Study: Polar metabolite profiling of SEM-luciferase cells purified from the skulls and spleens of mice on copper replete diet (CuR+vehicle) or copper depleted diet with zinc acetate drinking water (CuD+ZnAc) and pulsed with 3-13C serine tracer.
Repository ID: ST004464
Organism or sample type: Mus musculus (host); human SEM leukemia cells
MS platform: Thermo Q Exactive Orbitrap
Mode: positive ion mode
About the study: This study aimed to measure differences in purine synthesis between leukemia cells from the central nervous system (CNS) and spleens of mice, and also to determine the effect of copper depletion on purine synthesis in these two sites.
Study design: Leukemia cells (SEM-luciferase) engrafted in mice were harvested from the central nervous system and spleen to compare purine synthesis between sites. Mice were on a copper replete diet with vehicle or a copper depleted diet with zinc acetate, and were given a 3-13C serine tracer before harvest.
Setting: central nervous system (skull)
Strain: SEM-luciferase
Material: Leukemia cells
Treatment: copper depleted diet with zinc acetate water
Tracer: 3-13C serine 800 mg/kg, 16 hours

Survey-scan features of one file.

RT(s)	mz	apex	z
182	368.406	2.1e5	-
182	186.148	2.0e5	-
182	489.331	1.9e5	-
182	188.127	1.8e5	-
182	771.539	1.7e5	-
182	774.568	1.7e5	-
183	71.939	7.1e5	-
183	71.938	5.5e5	-
183	403.096	2.9e5	-
183	146.117	2.9e5	-
183	396.177	2.8e5	-
183	72.049	2.5e5	-
183	245.059	2.4e5	-
183	730.540	2.4e5	-
183	422.297	2.3e5	-
183	905.566	2.2e5	-
183	87.399	1.6e5	-
184	449.955	4.1e5	-
184	428.926	3.3e5	-
184	72.050	3.2e5	-
184	87.091	3.1e5	-
184	750.375	2.8e5	-
184	772.589	2.1e5	-
184	297.231	2.0e5	-
184	658.475	1.9e5	-
184	328.991	1.6e5	-
184	743.507	1.4e5	-
185	359.188	2.1e5	-
185	140.070	1.7e5	-
185	832.873	1.4e5	-
187	305.145	2.5e5	-
187	496.909	1.9e5	-
187	352.289	1.7e5	-
187	271.037	1.5e5	-
187	222.028	1.4e5	-
188	445.901	2.1e5	-
188	117.102	1.9e5	-
188	356.227	1.6e5	-
188	163.147	1.2e5	-
190	817.902	1.0e6	1
190	445.978	9.7e5	-
190	197.128	6.0e5	-
190	412.914	4.1e5	-
190	115.086	3.2e5	-
190	290.077	3.2e5	-
190	126.102	3.0e5	-
190	170.092	2.9e5	-
190	145.096	2.8e5	-
190	94.045	2.6e5	-
190	168.065	2.5e5	-
190	117.065	2.5e5	-
190	831.878	2.2e5	-
190	103.086	2.1e5	-
190	445.695	1.9e5	2
190	112.095	1.8e5	-
190	309.215	1.7e5	-
190	440.333	1.6e5	-
190	378.150	1.4e5	-
190	168.122	1.3e5	-
191	445.892	1.7e5	-
191	142.122	1.7e5	-
192	150.054	1.9e5	-
192	178.158	1.3e5	-
193	343.097	6.6e5	-
193	175.097	4.5e5	-
193	163.097	4.4e5	-
193	152.081	3.3e5	-
193	150.102	3.0e5	-
193	123.066	2.8e5	-
193	126.066	2.7e5	-
193	164.081	2.6e5	-
193	177.112	2.5e5	-
193	191.092	2.5e5	-
193	171.076	2.2e5	-
193	181.107	2.1e5	-
193	165.076	2.1e5	-
193	285.325	1.9e5	-
193	162.102	1.5e5	-
193	144.065	1.3e5	-
195	122.071	9.0e5	-
195	137.082	8.1e5	-
195	791.936	6.9e5	-
195	136.086	5.6e5	-
195	168.011	5.2e5	-
195	179.092	4.9e5	-
195	193.108	3.5e5	-
195	149.081	3.4e5	-
195	168.112	2.8e5	-
195	205.106	2.5e5	-
195	516.269	2.3e5	-
195	95.060	2.2e5	-
195	521.302	1.7e5	-
195	191.142	1.4e5	-
195	565.328	1.4e5	-
195	350.994	1.2e5	-
196	319.006	2.9e5	-
196	123.080	1.7e5	-
196	234.144	1.5e5	-
197	477.280	1.7e5	-
197	180.174	1.5e5	-
